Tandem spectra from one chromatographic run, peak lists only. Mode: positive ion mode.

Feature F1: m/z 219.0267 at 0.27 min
82.9450,100%  159.0505,30%  90.9766,28%  177.0610,24%  62.9821,7%  98.9752,6%  116.9859,5%  85.0286,5%  80.9480,4%

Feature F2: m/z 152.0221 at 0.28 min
128.0192,100%  100.0242,69%  134.0598,44%  146.9962,43%  105.0033,42%  82.9449,39%  129.0204,33%  128.9856,31%  56.9652,17%  146.0294,16%

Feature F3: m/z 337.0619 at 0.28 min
337.0615,100%  204.0243,28%  279.0559,18%  132.0031,18%  203.0765,15%  175.0453,10%  138.0525,8%  247.0663,7%  217.0561,7%  233.0508,7%

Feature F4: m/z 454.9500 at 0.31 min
396.9907,100%  80.9480,43%  418.9818,28%  96.9216,11%  454.9493,6%  397.9936,6%

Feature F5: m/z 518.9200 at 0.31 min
403.0073,100%  460.9657,21%  80.9479,13%

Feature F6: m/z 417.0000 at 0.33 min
381.0258,100%  199.9903,30%  255.0318,13%  226.0444,6%  80.9478,5%  323.0209,5%  269.0487,5%  359.0463,4%

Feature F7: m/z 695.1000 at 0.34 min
359.0428,100%  337.0607,85%  204.0242,16%  403.0090,16%  269.0466,15%  315.0800,12%  287.0601,11%  532.5452,9%  199.9905,9%  203.0768,9%

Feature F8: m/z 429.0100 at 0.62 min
331.0440,100%  287.0551,52%  243.0642,24%  305.0656,15%  225.0533,11%  269.0441,9%  175.0762,6%  56.9652,6%  183.9883,6%  122.0300,6%

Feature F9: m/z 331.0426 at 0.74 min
287.0545,100%  243.0651,69%  225.0547,65%  331.0472,56%  56.9653,46%  269.0433,36%  305.0649,36%  199.0742,20%  261.0752,15%  164.0230,13%

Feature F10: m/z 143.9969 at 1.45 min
84.9598,100%  120.0235,46%  122.0192,46%  102.9703,22%  97.0076,18%  120.9809,10%

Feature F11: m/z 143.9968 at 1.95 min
84.9598,100%  120.0236,60%  122.0192,59%  102.9703,26%  97.0076,22%  120.9807,12%

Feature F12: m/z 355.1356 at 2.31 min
355.1368,100%  190.1222,50%  191.1267,8%  152.8309,6%  81.1095,5%

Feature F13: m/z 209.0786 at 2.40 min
84.9597,100%  190.1225,51%  143.9966,32%  102.9700,25%  209.0779,19%  149.0595,17%  191.1255,9%  162.1270,8%  125.9858,8%  120.9806,6%

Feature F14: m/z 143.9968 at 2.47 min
84.9597,100%  122.0191,81%  120.0235,77%  102.9702,25%  97.0075,24%  120.9806,11%  78.9971,5%  102.0131,5%  79.0179,5%

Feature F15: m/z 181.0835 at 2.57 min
56.9652,100%  116.9722,61%  116.0019,40%  97.9912,26%  134.0121,23%  140.0680,21%  181.0847,16%  140.9511,10%  148.9617,9%  135.0073,7%

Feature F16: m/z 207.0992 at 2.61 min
84.9597,100%  207.0992,49%  143.9967,29%  102.9700,22%  125.9862,11%  149.0599,7%

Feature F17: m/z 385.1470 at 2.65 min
385.1467,100%  220.1336,30%  293.7824,3%  118.9513,3%  112.1318,3%  87.0477,3%  52.0463,2%

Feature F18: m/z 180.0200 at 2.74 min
56.9652,100%  97.9912,45%  116.0018,42%  134.0123,23%  116.9721,11%  180.0206,6%  139.9878,5%  105.0339,4%

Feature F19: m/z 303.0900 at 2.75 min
244.0130,100%  216.0187,72%  303.0863,58%  198.7630,6%  174.0329,5%  83.0859,5%  279.1724,5%  93.9654,4%

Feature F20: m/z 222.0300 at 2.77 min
180.0208,100%  204.1375,35%  199.9981,6%  149.1116,6%  155.0709,6%  113.1400,5%

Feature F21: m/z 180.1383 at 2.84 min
56.9652,100%  116.0018,50%  180.1376,49%  97.9913,45%  134.0123,31%  116.9720,23%

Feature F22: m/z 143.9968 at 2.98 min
84.9597,100%  122.0191,96%  120.0235,79%  97.0075,32%  102.9702,29%  120.9807,11%  78.9972,6%  88.0230,6%  60.9580,5%

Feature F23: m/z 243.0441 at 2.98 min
197.0118,100%  215.0222,36%  179.0014,11%  220.0275,4%

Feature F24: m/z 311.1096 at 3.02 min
311.1096,100%  191.0700,15%  287.8398,4%  187.8510,3%  90.0638,3%  102.8620,3%

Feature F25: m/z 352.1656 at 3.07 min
120.0807,100%  188.0695,47%  205.0970,28%  146.0590,7%  346.0987,6%  74.0679,6%  55.0660,5%

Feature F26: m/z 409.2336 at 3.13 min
409.2323,100%  69.0451,77%  263.1769,11%  252.0355,5%  195.0815,5%  59.9958,4%

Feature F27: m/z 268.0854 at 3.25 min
245.0699,100%  227.0591,55%  263.0801,40%  132.0098,5%

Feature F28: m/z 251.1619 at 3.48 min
251.1613,100%  229.0745,12%  247.0838,10%  207.1243,7%  89.0230,6%  156.8525,6%  89.0597,6%  147.8827,6%

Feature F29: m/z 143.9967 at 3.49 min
122.0191,100%  84.9597,96%  120.0235,64%  97.0076,26%  102.9702,20%  120.9810,10%  79.0179,8%  60.9581,7%  78.9972,5%  102.0129,5%

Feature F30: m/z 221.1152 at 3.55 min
221.1148,100%  90.9766,23%  156.9697,11%  134.0123,7%  97.9911,5%  79.0592,5%

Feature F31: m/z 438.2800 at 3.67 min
438.2840,100%  274.2154,50%  292.2273,11%  142.1717,4%  50.9746,4%

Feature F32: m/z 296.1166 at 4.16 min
232.9280,100%  250.9387,65%  273.1009,35%  204.9328,30%  291.1110,28%  176.9378,26%  84.9598,25%  222.9439,15%  255.0905,14%  158.9273,10%

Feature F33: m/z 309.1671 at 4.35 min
309.1667,100%  71.9912,8%  226.1069,7%  72.0114,7%  65.9564,6%

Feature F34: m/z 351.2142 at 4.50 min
351.2141,100%  287.1161,27%  305.1278,9%  302.1781,7%  177.0328,7%  162.9108,7%  90.9762,6%  178.9968,6%

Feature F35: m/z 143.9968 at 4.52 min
122.0191,100%  79.0180,99%  84.9597,66%  88.0231,58%  121.9661,47%  120.0234,34%  97.0074,16%  102.9701,13%  70.0128,12%  56.9652,11%

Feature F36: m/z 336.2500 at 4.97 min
336.2520,100%  304.2259,20%  105.0697,18%  276.2308,6%  223.0651,5%  313.1304,5%  102.8709,5%

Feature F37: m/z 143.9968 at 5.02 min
121.9661,100%  122.0191,89%  84.9597,66%  79.0180,60%  88.0231,47%  120.0236,30%  62.9294,17%  102.9703,14%  103.9558,13%  97.0075,12%

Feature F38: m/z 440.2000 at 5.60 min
440.1992,100%  162.0199,25%

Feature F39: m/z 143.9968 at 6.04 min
79.0180,100%  121.9662,79%  88.0232,72%  122.0192,42%  84.9598,41%  70.0129,14%  56.9654,13%  62.9294,12%  102.9702,11%  120.0235,9%

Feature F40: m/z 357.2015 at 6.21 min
357.2002,100%  90.9767,11%  202.1425,6%  136.9357,5%  131.0483,5%

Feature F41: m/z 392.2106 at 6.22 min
369.1944,100%  351.1852,63%  325.2055,40%  307.1939,21%  308.8782,6%  126.8821,5%  239.1803,5%  204.1922,5%  99.8627,5%  81.1064,4%

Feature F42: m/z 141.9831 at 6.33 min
118.9673,100%  79.0179,49%  88.0232,37%  72.9373,19%  113.9636,15%  59.9306,14%  60.9580,12%  100.9567,6%

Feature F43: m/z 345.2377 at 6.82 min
345.2379,100%  112.0996,42%  302.0190,13%  70.0655,7%  72.9375,7%  129.9917,6%  71.9294,6%  131.0272,5%  52.9376,4%

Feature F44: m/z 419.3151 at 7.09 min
355.2164,100%  373.2256,46%  337.2074,15%  395.8832,8%  354.3287,8%  67.9807,6%  69.0708,5%

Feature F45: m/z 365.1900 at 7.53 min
301.1454,100%  319.1565,84%  299.1297,24%  281.1194,21%  283.1354,14%  279.1036,13%  347.2936,6%  337.1672,5%  302.1478,4%  95.0851,4%

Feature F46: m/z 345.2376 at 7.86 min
345.2371,100%  62.9820,52%  112.0994,50%  302.0187,10%  70.0654,4%  130.9663,4%  90.9473,4%  104.9926,4%  261.0155,3%  180.8725,2%

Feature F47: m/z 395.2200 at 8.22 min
331.1774,100%  174.9903,94%  189.0054,69%  173.0110,69%  349.1879,62%  177.0059,52%  116.9718,37%  158.9944,32%  330.1811,31%  187.0264,28%

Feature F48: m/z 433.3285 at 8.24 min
329.1770,100%  433.3270,45%  347.1880,45%  311.1658,20%  327.1619,13%  309.1509,13%  307.1325,6%  415.3544,6%  81.0703,4%

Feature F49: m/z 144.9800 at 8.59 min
121.9660,100%  62.9294,18%  103.9555,12%

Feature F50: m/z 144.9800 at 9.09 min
121.9661,100%  62.9294,20%  103.9555,10%  144.9821,5%

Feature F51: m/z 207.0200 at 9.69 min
115.9640,100%  133.9745,38%  184.0011,12%  116.9722,7%  165.9910,5%  156.9905,4%

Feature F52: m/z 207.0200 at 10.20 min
115.9639,100%  133.9745,40%  184.0012,12%  165.9908,6%

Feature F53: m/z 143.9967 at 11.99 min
84.9597,100%  79.0180,99%  121.9660,90%  88.0231,72%  122.0191,44%  102.9701,25%  120.9648,22%  60.9580,17%  62.9294,16%  56.9652,15%

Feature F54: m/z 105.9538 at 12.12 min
64.9276,100%  64.9550,16%  97.0078,11%

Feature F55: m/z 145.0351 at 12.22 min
122.0191,100%  121.9660,44%  84.9597,13%  97.0075,10%  62.9294,8%  103.9554,5%

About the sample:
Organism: Homo sapiens
Instrument: Q Exactive
Preparation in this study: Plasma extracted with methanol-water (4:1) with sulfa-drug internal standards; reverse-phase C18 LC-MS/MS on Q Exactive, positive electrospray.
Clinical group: sleep deprivation
Extract: methanol-water (4:1)
Sampling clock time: 23:15
Method: C18 positive mode Q Exactive
Time: Visit2
Material: blood plasma
Dataset: ONR Primary - Human-Plasma
Keywords: GNPS, metabolomics, sleep, humans
